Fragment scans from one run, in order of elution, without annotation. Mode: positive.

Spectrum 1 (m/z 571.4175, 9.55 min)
125.0046, int 8
157.1027, int 10
191.1095, int 7
219.1386, int 9
223.1306, int 6
235.0889, int 9
283.2758, int 8
287.1189, int 7
312.2972, int 7
337.1137, int 8
365.1358, int 6
395.3439, int 7
397.2964, int 25
507.3536, int 6
539.4180, int 7
555.4434, int 6
569.4362, int 30
571.4172, int 100

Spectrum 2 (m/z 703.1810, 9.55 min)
117.0923, int 18
133.0841, int 7
177.1145, int 9
295.0054, int 43
313.0184, int 92
314.0260, int 8
351.0674, int 10
369.0816, int 100
370.0831, int 23
425.1417, int 81
426.1531, int 20
481.2079, int 41
482.2187, int 14
509.2737, int 8
555.2764, int 11
611.3335, int 11
701.4631, int 7
701.5127, int 15

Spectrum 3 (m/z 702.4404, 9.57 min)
221.0056, int 6
223.0202, int 13
224.0242, int 4
249.0039, int 14
267.0127, int 9
268.0183, int 5
276.9990, int 10
295.0073, int 100
296.0113, int 11
313.0179, int 67
314.0207, int 8
351.0717, int 4
369.0809, int 28
370.0893, int 5
425.1409, int 16
481.2008, int 8
702.4417, int 9

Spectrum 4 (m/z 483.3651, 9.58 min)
93.0677, int 10
95.0670, int 7
97.0682, int 6
111.1141, int 9
125.0528, int 7
135.1244, int 7
137.0955, int 6
139.0335, int 5
163.1482, int 5
183.1162, int 6
242.1100, int 5
480.3866, int 4
481.3689, int 23
483.3651, int 100

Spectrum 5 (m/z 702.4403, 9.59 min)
113.0605, int 5
221.0121, int 5
223.0234, int 22
249.0008, int 16
251.0155, int 6
267.0129, int 17
295.0077, int 100
296.0108, int 16
297.0102, int 6
313.0186, int 81
314.0239, int 7
315.0268, int 5
351.0619, int 9
369.0821, int 27
425.1437, int 16
481.2029, int 5
700.5024, int 5
702.4477, int 11

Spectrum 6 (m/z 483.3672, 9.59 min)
95.0500, int 7
119.0867, int 7
121.0997, int 9
133.0971, int 7
145.1018, int 7
161.0890, int 9
189.1664, int 6
203.1770, int 7
229.0842, int 6
243.1653, int 7
322.1804, int 7
424.0377, int 8
425.3471, int 6
428.2438, int 10
440.3317, int 7
480.3548, int 6
481.3846, int 11
483.3737, int 100

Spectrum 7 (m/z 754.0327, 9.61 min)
115.0769, int 58
117.0910, int 25
157.1198, int 29
175.1315, int 54
185.1168, int 25
186.1232, int 18
214.1351, int 22
233.1716, int 38
289.1973, int 27
291.2164, int 33
299.7273, int 27
349.2539, int 19
445.2787, int 23
447.2859, int 19
498.3641, int 19
751.4216, int 100
752.4290, int 36
754.0267, int 24

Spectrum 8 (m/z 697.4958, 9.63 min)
679.4710, int 7
694.4619, int 4
695.3940, int 100

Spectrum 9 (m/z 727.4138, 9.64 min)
117.0890, int 3
175.1310, int 3
221.0138, int 3
249.0020, int 4
295.0078, int 3
369.0764, int 5
467.1502, int 3
533.3087, int 5
597.2796, int 3
671.3533, int 7
672.3476, int 5
723.4030, int 7
723.4910, int 3
724.3975, int 19
724.9674, int 4
725.4061, int 7
725.5532, int 4
727.4164, int 100

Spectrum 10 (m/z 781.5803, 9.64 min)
117.0905, int 54
175.1332, int 100
184.0691, int 23
215.1496, int 22
233.1734, int 82
244.1630, int 32
291.2187, int 28
349.2547, int 29
389.2519, int 21
447.2870, int 29
559.4132, int 19
679.4586, int 20
732.5213, int 17
737.5034, int 21
778.5773, int 16
779.4555, int 85
779.5356, int 28
781.5730, int 52

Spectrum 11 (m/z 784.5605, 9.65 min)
99.0798, int 37
117.0886, int 53
157.1215, int 41
159.1355, int 37
175.1328, int 74
186.1209, int 31
233.1745, int 100
234.1753, int 38
273.1818, int 36
291.2169, int 62
331.2175, int 28
407.3002, int 44
483.3684, int 34
505.3277, int 31
563.3792, int 39
782.5069, int 38
782.5696, int 33
784.5560, int 54

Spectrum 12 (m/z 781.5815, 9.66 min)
115.0759, int 30
117.0912, int 28
157.1212, int 19
175.1334, int 100
233.1740, int 52
291.2165, int 36
328.7452, int 19
349.2604, int 18
357.7690, int 17
367.2682, int 15
389.2482, int 25
407.3006, int 28
425.3121, int 24
447.2918, int 23
563.3764, int 24
621.4218, int 18
779.4510, int 64
781.5731, int 18

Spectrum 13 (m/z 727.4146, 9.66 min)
134.0862, int 4
177.1109, int 5
279.1898, int 4
295.0078, int 6
333.0273, int 6
369.0968, int 8
471.3796, int 4
669.3230, int 4
671.3446, int 9
672.3477, int 5
723.3781, int 10
724.3961, int 28
724.4626, int 8
724.9658, int 6
725.4067, int 19
725.5079, int 9
725.5670, int 7
727.4130, int 100

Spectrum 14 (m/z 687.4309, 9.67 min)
179.0365, int 6
207.0287, int 5
221.0131, int 6
223.0252, int 16
225.0399, int 14
241.0335, int 6
251.0182, int 6
267.0122, int 10
269.0277, int 13
295.0076, int 30
297.0232, int 100
298.0279, int 12
301.0206, int 10
313.0175, int 11
315.0326, int 61
316.0347, int 5
371.0964, int 7
427.1526, int 6

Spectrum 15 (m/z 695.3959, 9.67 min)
175.1420, int 4
227.1254, int 10
266.1194, int 4
280.2135, int 4
351.2181, int 3
387.2311, int 3
399.2292, int 5
447.1992, int 4
492.3758, int 3
521.2705, int 5
593.3168, int 4
595.2725, int 3
595.3430, int 4
621.3214, int 6
639.3387, int 7
692.4887, int 7
693.4734, int 10
695.3950, int 100

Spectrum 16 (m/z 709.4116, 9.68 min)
298.0274, int 1
315.0336, int 2
577.2589, int 2
579.2772, int 4
651.3338, int 5
652.3405, int 3
653.3495, int 9
654.3535, int 3
707.3976, int 37
709.4122, int 100

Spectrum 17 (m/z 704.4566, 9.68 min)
223.0231, int 9
225.0389, int 15
249.0012, int 12
251.0186, int 6
267.0136, int 10
295.0063, int 24
297.0234, int 89
298.0272, int 8
313.0177, int 21
315.0332, int 100
316.0374, int 12
333.0392, int 9
369.0774, int 7
371.0970, int 24
372.0994, int 5
379.1375, int 7
427.1595, int 16
651.3375, int 9

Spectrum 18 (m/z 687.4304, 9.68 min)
179.0348, int 5
223.0262, int 11
225.0388, int 19
229.0388, int 5
249.0022, int 6
251.0194, int 9
267.0123, int 5
269.0269, int 10
279.0164, int 8
295.0074, int 14
297.0229, int 100
298.0281, int 15
315.0327, int 56
333.0449, int 5
371.0968, int 8
427.1574, int 7
687.4241, int 6

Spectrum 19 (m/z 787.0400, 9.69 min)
117.0921, int 10
157.1007, int 8
157.1210, int 12
175.1331, int 15
186.1231, int 18
233.1744, int 22
244.1629, int 12
291.2123, int 12
302.2043, int 8
389.2479, int 21
447.2924, int 18
505.3340, int 18
563.3748, int 16
621.4124, int 9
679.4648, int 11
737.5068, int 9
784.5617, int 26
787.0386, int 100

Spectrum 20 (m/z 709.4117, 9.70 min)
297.0231, int 2
298.0271, int 2
299.0276, int 1
315.0324, int 2
337.1045, int 2
577.2575, int 4
579.2771, int 5
580.2791, int 2
607.3431, int 2
635.3353, int 2
651.3319, int 4
652.3372, int 2
653.3480, int 11
654.3535, int 5
707.3949, int 34
709.4109, int 100

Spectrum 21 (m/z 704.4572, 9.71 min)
207.0301, int 7
225.0371, int 14
249.0009, int 11
267.0136, int 11
269.0276, int 8
295.0076, int 23
297.0234, int 100
298.0270, int 11
313.0176, int 13
315.0330, int 86
316.0348, int 7
333.0396, int 7
337.1050, int 8
369.0800, int 7
371.0946, int 25
427.1541, int 14
483.2186, int 7
651.3352, int 7

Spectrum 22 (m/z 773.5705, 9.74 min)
117.0910, int 44
175.1321, int 100
186.1266, int 17
233.1766, int 37
291.2159, int 47
349.2584, int 17
379.1758, int 34
405.1158, int 19
423.1212, int 32
447.2930, int 17
479.1908, int 17
505.3402, int 22
535.2482, int 37
536.2576, int 21
609.3285, int 39
683.3948, int 31
771.4537, int 29
771.5463, int 21

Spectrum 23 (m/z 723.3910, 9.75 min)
149.0624, int 2
239.0880, int 1
311.2927, int 2
330.0168, int 2
337.1021, int 5
413.2594, int 2
593.2486, int 2
593.3085, int 2
611.2660, int 3
612.2651, int 2
667.3340, int 11
668.3342, int 2
720.4005, int 2
720.4776, int 2
720.5566, int 2
721.4070, int 7
721.5154, int 3
723.3909, int 100

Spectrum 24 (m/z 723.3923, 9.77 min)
239.0896, int 1
283.2599, int 2
284.2661, int 1
337.1059, int 2
424.2007, int 2
522.2697, int 1
555.2044, int 1
593.2552, int 3
593.3386, int 1
611.2689, int 2
612.2711, int 1
667.3292, int 17
668.3366, int 6
669.3471, int 1
720.4645, int 1
721.3854, int 1
721.4824, int 1
723.3919, int 100

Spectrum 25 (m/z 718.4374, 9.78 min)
239.0903, int 25
240.0933, int 7
255.0086, int 10
267.0851, int 15
283.2614, int 11
293.0634, int 10
295.1584, int 12
311.0743, int 13
323.1469, int 36
349.1276, int 9
367.1381, int 17
395.1304, int 7
397.2261, int 10
423.2003, int 100
424.2051, int 18
497.2728, int 28
525.2670, int 10
715.5009, int 12

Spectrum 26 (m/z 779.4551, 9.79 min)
115.0760, int 33
117.0917, int 40
157.1218, int 21
158.1234, int 8
173.1157, int 7
175.1330, int 36
176.1409, int 9
233.1737, int 26
349.2574, int 8
389.2477, int 9
407.2978, int 7
447.2871, int 15
483.3518, int 7
505.3319, int 12
563.3785, int 7
621.4134, int 9
679.4607, int 7
779.4586, int 100

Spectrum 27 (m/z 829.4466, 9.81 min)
95.0586, int 6
163.1095, int 7
184.0716, int 10
245.1419, int 6
264.2428, int 7
309.2773, int 8
315.0951, int 7
363.2116, int 6
366.1322, int 6
483.3715, int 12
484.4129, int 7
647.6187, int 6
699.3039, int 6
825.6026, int 7
827.5073, int 9
827.5405, int 10
827.5955, int 10
829.4458, int 100

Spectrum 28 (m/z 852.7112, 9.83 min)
139.1091, int 4
184.0723, int 5
185.1581, int 4
189.1625, int 5
277.2198, int 5
283.2614, int 100
284.2671, int 33
309.2773, int 5
327.2860, int 7
395.3586, int 4
808.0229, int 6
849.5795, int 6
850.6409, int 5
850.6971, int 6
852.7190, int 31

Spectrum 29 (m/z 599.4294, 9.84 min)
92.1043, int 7
95.0441, int 8
133.0998, int 9
137.0268, int 7
175.1485, int 7
177.0606, int 8
181.0930, int 8
189.1171, int 8
203.0605, int 8
215.0955, int 7
223.0624, int 7
249.1460, int 8
335.2899, int 8
365.1424, int 9
422.3747, int 7
578.5084, int 9
597.4669, int 15
599.4293, int 100

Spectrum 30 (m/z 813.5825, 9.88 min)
99.0789, int 16
117.0898, int 100
157.1207, int 29
159.1361, int 16
175.1298, int 34
186.1216, int 16
215.1431, int 62
233.1730, int 70
273.1800, int 21
291.2205, int 29
309.2259, int 20
389.2523, int 16
447.2940, int 20
505.3288, int 31
563.3732, int 28
621.4158, int 21
802.0905, int 15
811.5573, int 27

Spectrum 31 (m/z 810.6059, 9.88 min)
117.0915, int 56
157.1206, int 32
175.1323, int 68
215.1575, int 23
233.1741, int 78
244.1599, int 16
251.1847, int 19
283.2639, int 88
284.2647, int 14
291.2183, int 27
309.2316, int 17
349.2575, int 23
389.2617, int 15
407.3018, int 19
447.2845, int 32
498.3623, int 15
621.4062, int 23
808.6858, int 100

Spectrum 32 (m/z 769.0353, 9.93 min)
87.0438, int 31
115.0766, int 51
117.0899, int 43
157.1200, int 32
175.1312, int 100
200.1202, int 53
203.1259, int 59
227.1975, int 31
233.1749, int 81
283.2570, int 40
284.2633, int 32
291.2192, int 30
365.1429, int 58
395.2564, int 49
737.5049, int 39
766.5511, int 33
766.6246, int 33
767.0657, int 31

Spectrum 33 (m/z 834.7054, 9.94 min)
227.1663, int 9
277.2130, int 7
309.2780, int 100
310.2797, int 19
311.2921, int 17
315.2921, int 8
322.9986, int 19
337.1002, int 9
365.1375, int 19
369.0088, int 26
423.3165, int 10
537.2622, int 13
707.4054, int 10
735.3929, int 22
781.3969, int 7
831.5889, int 13
832.4770, int 8
834.7134, int 26

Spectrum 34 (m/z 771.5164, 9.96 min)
87.0448, int 23
117.0891, int 16
200.1217, int 22
229.1417, int 23
367.0599, int 27
423.1260, int 17
441.1347, int 18
479.1975, int 18
535.2516, int 19
553.2597, int 23
581.3304, int 22
683.3979, int 17
767.4999, int 16
769.0264, int 19
769.5350, int 27
769.5625, int 29
769.6160, int 94
771.5168, int 100

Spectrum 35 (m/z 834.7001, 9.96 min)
179.1422, int 6
193.1182, int 7
227.1385, int 8
277.2173, int 10
304.9926, int 6
309.2783, int 100
310.2841, int 27
311.3016, int 8
341.0127, int 6
369.0071, int 18
379.0631, int 9
407.1324, int 10
425.0740, int 6
453.1457, int 8
479.3330, int 6
735.3976, int 22
781.4091, int 7
834.6920, int 19

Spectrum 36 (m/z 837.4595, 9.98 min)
114.0545, int 4
149.1377, int 4
177.1123, int 7
309.2761, int 48
310.2771, int 26
311.2783, int 6
353.3068, int 6
491.3644, int 6
735.3840, int 11
736.3969, int 4
781.5507, int 4
803.6328, int 6
833.5605, int 6
834.6706, int 5
834.7069, int 5
835.5864, int 14
835.6806, int 9
837.4600, int 100

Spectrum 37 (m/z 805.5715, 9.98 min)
99.0846, int 28
115.0756, int 51
117.0927, int 47
157.1245, int 42
175.1320, int 100
186.1225, int 27
215.1654, int 23
233.1753, int 95
283.2560, int 59
291.2243, int 26
349.2564, int 18
425.3185, int 28
503.3175, int 19
505.3498, int 22
541.3901, int 27
624.5630, int 18
803.4529, int 18
803.5196, int 18

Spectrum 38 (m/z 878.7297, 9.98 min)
177.1082, int 14
185.2211, int 7
221.2275, int 7
253.8795, int 7
260.1893, int 7
291.2391, int 7
309.2804, int 100
310.2826, int 23
371.2213, int 9
415.2534, int 8
494.4190, int 7
535.3872, int 10
678.6025, int 8
875.7260, int 8
876.4231, int 24
876.5881, int 7
876.9232, int 42
878.7307, int 37

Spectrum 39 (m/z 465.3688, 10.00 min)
95.0849, int 8
98.9830, int 6
109.0644, int 7
119.0918, int 5
121.0999, int 8
125.0504, int 6
133.0895, int 6
157.1224, int 6
180.9915, int 8
181.1250, int 7
188.0742, int 6
193.1228, int 8
227.0396, int 6
302.0680, int 6
423.3145, int 8
463.3030, int 7
463.3542, int 14
465.3705, int 100

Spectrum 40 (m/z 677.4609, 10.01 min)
125.0947, int 6
183.0313, int 7
217.1998, int 9
231.2101, int 6
269.1357, int 7
283.2665, int 12
289.2061, int 8
335.2510, int 6
337.1041, int 47
365.1345, int 100
366.1376, int 12
421.2078, int 7
489.3646, int 7
490.3561, int 7
490.3801, int 6
675.4368, int 14
675.4955, int 9
677.4594, int 89

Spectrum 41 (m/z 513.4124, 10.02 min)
101.0552, int 9
135.1152, int 14
141.0966, int 12
145.1808, int 7
151.1237, int 6
167.1092, int 6
168.1131, int 9
181.1243, int 7
232.2125, int 6
235.1218, int 8
239.1711, int 13
289.1940, int 6
421.3358, int 7
457.2667, int 6
494.3727, int 5
511.3361, int 8
511.4041, int 23
513.4091, int 100

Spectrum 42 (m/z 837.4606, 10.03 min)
177.1126, int 4
226.9467, int 4
235.1701, int 4
309.2414, int 4
309.2799, int 41
310.2793, int 10
311.2939, int 6
337.2411, int 4
533.3843, int 4
833.5699, int 4
833.8928, int 5
834.6973, int 9
835.4186, int 6
835.4789, int 9
835.5870, int 12
835.6465, int 4
835.7067, int 7
837.4608, int 100

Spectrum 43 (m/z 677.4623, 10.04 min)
109.0986, int 5
147.1189, int 5
195.0858, int 5
199.1669, int 20
227.2013, int 12
243.0972, int 8
283.2547, int 6
328.2400, int 5
337.1037, int 50
338.1056, int 5
365.1371, int 100
366.1413, int 14
419.2021, int 5
421.2188, int 6
674.4526, int 6
674.5197, int 13
675.4596, int 11
677.4581, int 63

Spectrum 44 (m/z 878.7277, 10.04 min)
109.0983, int 6
133.0871, int 7
183.2265, int 7
216.1866, int 6
224.1694, int 6
283.1714, int 9
309.2794, int 100
310.2824, int 23
311.2946, int 10
337.2316, int 6
353.2986, int 12
375.0430, int 6
534.3752, int 7
677.4756, int 6
875.5773, int 9
876.4106, int 10
876.9062, int 17
878.7251, int 39

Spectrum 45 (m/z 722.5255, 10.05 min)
117.0933, int 18
157.1220, int 39
175.1336, int 40
233.1740, int 24
244.1659, int 19
283.2635, int 100
284.1854, int 15
284.2603, int 18
291.7184, int 24
389.2502, int 16
415.8085, int 21
505.3329, int 17
506.3344, int 15
556.4106, int 15
679.4563, int 45
719.4960, int 30
720.4635, int 23
720.6338, int 32

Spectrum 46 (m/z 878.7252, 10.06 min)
125.0951, int 5
183.2129, int 5
259.2077, int 5
283.1778, int 7
291.2348, int 4
309.1711, int 5
309.2762, int 100
310.2792, int 19
352.2180, int 6
429.2225, int 5
467.3812, int 8
621.4093, int 5
678.6047, int 5
809.4542, int 6
875.6374, int 6
876.4127, int 5
876.6719, int 5
878.7299, int 28

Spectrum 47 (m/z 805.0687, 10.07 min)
115.0741, int 25
117.0928, int 48
133.0847, int 24
147.0461, int 27
177.1077, int 32
207.1029, int 40
233.1749, int 24
283.2623, int 46
341.0089, int 46
359.0217, int 30
415.0819, int 26
471.1507, int 73
527.2127, int 100
528.2172, int 32
583.2692, int 53
584.2800, int 54
713.4105, int 59
714.4062, int 31

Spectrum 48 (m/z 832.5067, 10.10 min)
279.0846, int 10
309.2796, int 71
310.2805, int 21
322.9973, int 12
335.1453, int 19
353.1610, int 15
367.0374, int 10
369.0192, int 9
435.2036, int 22
481.2083, int 22
507.2185, int 10
509.2675, int 10
537.2661, int 100
538.2720, int 16
639.3329, int 68
640.3348, int 45
829.6347, int 12
830.6016, int 10

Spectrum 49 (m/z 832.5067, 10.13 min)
279.0839, int 13
309.2764, int 81
335.1456, int 12
351.0722, int 10
367.0292, int 16
407.1330, int 21
409.2257, int 12
435.1978, int 23
453.1339, int 9
481.2024, int 13
537.2693, int 100
538.2708, int 29
539.2767, int 13
583.2715, int 10
611.3455, int 12
639.3337, int 55
829.6109, int 11
830.6339, int 12

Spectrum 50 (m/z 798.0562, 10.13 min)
115.0766, int 22
117.0921, int 34
157.1214, int 24
175.1307, int 27
203.1249, int 42
233.1729, int 25
279.1775, int 22
291.2150, int 21
355.0295, int 100
411.0957, int 30
485.1671, int 27
541.2285, int 33
597.2880, int 37
618.5879, int 23
780.6475, int 28
795.6318, int 64
796.5339, int 32
798.0679, int 34

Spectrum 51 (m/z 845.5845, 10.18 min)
117.0916, int 31
157.1214, int 26
175.1327, int 30
186.1251, int 33
215.1442, int 34
233.1740, int 35
273.1876, int 45
302.7081, int 26
447.2892, int 34
505.3358, int 37
506.3351, int 25
563.3755, int 40
621.4196, int 48
679.4627, int 48
842.1042, int 56
842.6191, int 35
843.1047, int 45
845.5853, int 100

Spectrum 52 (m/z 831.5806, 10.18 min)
227.2026, int 8
233.1699, int 10
309.2764, int 34
310.2806, int 12
351.0650, int 5
367.0258, int 9
379.1353, int 5
407.1299, int 7
435.2074, int 12
481.2080, int 6
537.2676, int 38
538.2675, int 10
611.3463, int 5
639.3298, int 19
640.3418, int 8
828.6268, int 8
829.6303, int 17
831.5761, int 100

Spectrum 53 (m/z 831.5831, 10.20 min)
117.0884, int 7
133.0841, int 5
157.1242, int 4
175.1333, int 10
227.2023, int 9
291.2291, int 4
309.2798, int 28
367.0261, int 4
397.0718, int 4
435.1999, int 4
537.2687, int 9
538.2693, int 5
563.3643, int 4
639.3423, int 7
640.3361, int 4
828.6314, int 5
829.6371, int 11
831.5793, int 100

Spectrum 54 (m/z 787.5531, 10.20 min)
227.2012, int 4
243.2117, int 3
260.2392, int 5
261.2250, int 4
278.2460, int 4
309.2769, int 34
337.1013, int 6
338.1092, int 4
365.1355, int 6
471.3363, int 4
571.5262, int 4
588.5324, int 7
783.5977, int 6
784.2083, int 5
784.5952, int 5
785.5571, int 9
785.6096, int 10
787.5534, int 100

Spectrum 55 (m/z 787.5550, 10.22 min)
227.2001, int 8
228.2016, int 4
255.2052, int 4
260.2333, int 7
278.2409, int 3
309.2788, int 23
310.2807, int 4
365.1318, int 4
457.2472, int 4
471.3397, int 4
570.5281, int 4
588.5326, int 4
590.5293, int 3
750.5861, int 4
783.6038, int 3
784.5983, int 4
785.5994, int 12
787.5538, int 100

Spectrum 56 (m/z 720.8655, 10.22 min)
133.0870, int 23
137.1075, int 19
157.1236, int 29
164.0753, int 17
175.1318, int 45
233.1741, int 44
235.1528, int 21
273.1873, int 20
283.2625, int 100
284.2682, int 29
295.1611, int 23
389.2552, int 50
425.3046, int 17
447.2919, int 18
563.3798, int 16
621.4229, int 16
679.4697, int 16
718.5237, int 25

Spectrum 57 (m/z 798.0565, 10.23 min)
185.0769, int 11
203.1301, int 10
233.1699, int 11
273.1906, int 12
292.2164, int 12
337.1010, int 25
371.7635, int 11
376.3491, int 10
412.2815, int 10
458.3085, int 11
600.5706, int 18
618.5858, int 12
619.5869, int 15
780.6431, int 13
781.6284, int 11
795.4604, int 10
795.6244, int 100
798.0470, int 26

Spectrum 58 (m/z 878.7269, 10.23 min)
117.0900, int 13
271.2614, int 13
309.2795, int 100
310.2823, int 16
376.9916, int 26
394.9957, int 18
451.0605, int 18
507.1335, int 16
508.1405, int 16
563.1970, int 12
619.2479, int 14
844.5671, int 12
845.0619, int 13
875.5906, int 19
875.6392, int 16
875.7014, int 11
876.6218, int 26
878.7253, int 39

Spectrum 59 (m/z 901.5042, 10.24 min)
177.1078, int 3
283.2604, int 9
284.2678, int 5
293.1920, int 3
305.2500, int 3
635.3528, int 3
663.3276, int 3
707.3911, int 4
845.4648, int 3
846.4523, int 3
897.5858, int 3
897.6722, int 4
897.7444, int 6
898.6358, int 5
898.7542, int 3
899.4823, int 7
899.6658, int 4
901.5081, int 100

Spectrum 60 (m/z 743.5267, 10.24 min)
119.0553, int 4
133.0884, int 4
135.1192, int 4
175.1470, int 4
227.2014, int 9
228.2048, int 5
260.2358, int 5
309.2820, int 16
337.1039, int 4
351.2162, int 3
397.3769, int 3
403.2507, int 5
429.2983, int 3
678.6191, int 3
739.5703, int 4
741.4763, int 4
741.5842, int 17
743.5269, int 100

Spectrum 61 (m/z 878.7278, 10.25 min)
175.1312, int 11
233.1720, int 13
309.2791, int 100
310.2797, int 23
311.2789, int 9
376.9890, int 10
395.0044, int 11
451.0667, int 9
535.3837, int 8
844.5854, int 32
845.0818, int 30
845.5711, int 13
846.0920, int 9
874.6781, int 13
875.5889, int 12
875.6760, int 15
876.6356, int 10
878.7218, int 39

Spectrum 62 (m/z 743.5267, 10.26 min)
145.0651, int 3
225.1120, int 2
227.1980, int 10
228.1998, int 3
248.2332, int 4
260.2370, int 8
262.2472, int 3
278.2498, int 3
291.2348, int 3
309.2794, int 21
310.2836, int 4
337.1131, int 2
340.2813, int 2
395.2900, int 2
678.6112, int 3
740.5634, int 5
741.5877, int 18
743.5264, int 100

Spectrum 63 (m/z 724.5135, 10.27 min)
115.0759, int 29
117.0896, int 100
157.1237, int 31
175.1326, int 87
186.1234, int 32
215.1599, int 26
233.1725, int 49
234.1798, int 34
283.2634, int 43
284.2632, int 27
389.2480, int 39
438.3043, int 39
447.2904, int 35
505.3359, int 43
563.3823, int 44
621.4198, int 52
679.4603, int 38
721.5158, int 33

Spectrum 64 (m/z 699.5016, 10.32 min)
107.0829, int 3
227.1994, int 5
262.2504, int 13
291.2154, int 5
309.2787, int 6
329.2555, int 3
387.2454, int 5
388.2523, int 4
413.1839, int 3
414.3020, int 3
415.2126, int 3
416.2112, int 4
419.2387, int 3
631.5628, int 4
696.5617, int 8
697.4633, int 3
697.5555, int 17
699.5040, int 100

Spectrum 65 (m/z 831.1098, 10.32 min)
115.0747, int 26
117.0895, int 45
157.1204, int 32
175.1312, int 95
215.1549, int 17
233.1740, int 62
291.2158, int 20
309.2337, int 21
309.2806, int 68
337.1009, int 35
425.3075, int 43
517.3849, int 100
518.3822, int 31
553.2218, int 20
563.3819, int 18
827.5995, int 33
828.6265, int 33
829.5590, int 61

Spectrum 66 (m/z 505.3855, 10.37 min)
81.0714, int 5
97.0669, int 6
109.1034, int 6
215.0422, int 7
233.0423, int 4
235.7365, int 7
243.0975, int 5
255.2278, int 12
260.8704, int 7
365.1474, int 6
366.1308, int 5
444.1548, int 5
503.3655, int 6
505.3829, int 100

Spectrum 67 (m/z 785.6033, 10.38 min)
149.0988, int 14
167.1480, int 14
184.0706, int 24
261.2222, int 13
276.2350, int 18
283.1730, int 14
309.2792, int 16
438.2890, int 11
445.2257, int 13
467.3164, int 12
467.8020, int 13
473.3491, int 11
570.5162, int 11
589.5503, int 15
782.5786, int 21
783.5796, int 32
783.8735, int 16
785.6113, int 100

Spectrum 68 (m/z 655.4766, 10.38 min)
159.1207, int 12
233.0767, int 15
233.1111, int 8
234.0794, int 6
282.2749, int 33
300.2869, int 11
337.1035, int 8
337.1318, int 6
338.0984, int 9
339.1101, int 8
399.2080, int 6
401.2193, int 7
638.5916, int 9
639.6025, int 9
652.5269, int 8
652.5534, int 11
653.5316, int 16
655.4730, int 100

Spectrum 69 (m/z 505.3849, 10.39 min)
82.0603, int 10
85.0693, int 7
125.0999, int 7
193.0754, int 9
221.1100, int 13
227.1942, int 9
233.1096, int 6
235.1403, int 9
267.1526, int 7
325.2888, int 8
435.3304, int 5
444.4035, int 6
503.3499, int 7
505.3810, int 100

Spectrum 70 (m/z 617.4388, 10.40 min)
137.0614, int 5
147.0872, int 6
211.0937, int 6
243.1828, int 7
253.2131, int 5
259.1741, int 7
283.2614, int 14
309.2796, int 6
311.2329, int 5
333.1642, int 29
335.1859, int 16
337.1115, int 7
411.3640, int 9
439.2715, int 5
475.3685, int 6
614.4478, int 5
615.4219, int 24
617.4348, int 100

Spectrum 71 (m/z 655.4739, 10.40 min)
161.0724, int 6
233.0742, int 6
233.1268, int 11
245.1393, int 10
264.2718, int 8
300.2867, int 7
307.2592, int 8
337.1064, int 16
338.1049, int 10
339.1128, int 6
397.1949, int 12
401.2311, int 8
423.3578, int 12
639.6118, int 8
653.4349, int 6
653.4870, int 22
653.5421, int 14
655.4711, int 100

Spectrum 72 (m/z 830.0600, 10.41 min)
157.1228, int 28
200.1218, int 31
203.1247, int 30
229.1397, int 20
233.1786, int 28
309.2787, int 30
417.2499, int 21
505.3292, int 20
517.3832, int 20
621.4001, int 14
652.5806, int 15
668.6414, int 24
679.4514, int 15
827.0756, int 34
827.5694, int 86
827.6293, int 28
828.0711, int 34
830.0591, int 100

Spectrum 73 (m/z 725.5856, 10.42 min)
99.0803, int 15
117.0919, int 19
157.1187, int 11
175.1318, int 15
233.1728, int 24
244.1623, int 13
273.1850, int 12
351.2283, int 10
409.2677, int 12
447.2895, int 18
505.3338, int 10
563.3747, int 22
621.4099, int 9
677.4375, int 9
679.4536, int 20
680.4556, int 16
723.5850, int 10
725.5905, int 100

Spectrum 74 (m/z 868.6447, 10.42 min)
115.0769, int 38
117.0911, int 83
175.1328, int 68
233.1723, int 58
234.1729, int 49
262.1898, int 52
273.1831, int 40
291.2113, int 79
367.2648, int 43
389.2533, int 52
415.8027, int 40
447.2939, int 44
505.3238, int 84
795.5385, int 43
860.6325, int 53
865.6837, int 70
866.6119, int 42
868.6509, int 100

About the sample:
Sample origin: Homo sapiens
Mass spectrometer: maXis
Study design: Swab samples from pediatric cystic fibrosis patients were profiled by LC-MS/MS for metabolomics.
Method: maXis LC-MS/MS
Clinical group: pediatric cystic fibrosis
Project: Pediatric CF samples
Keywords: Cystic fibrosis, pediatric
Repository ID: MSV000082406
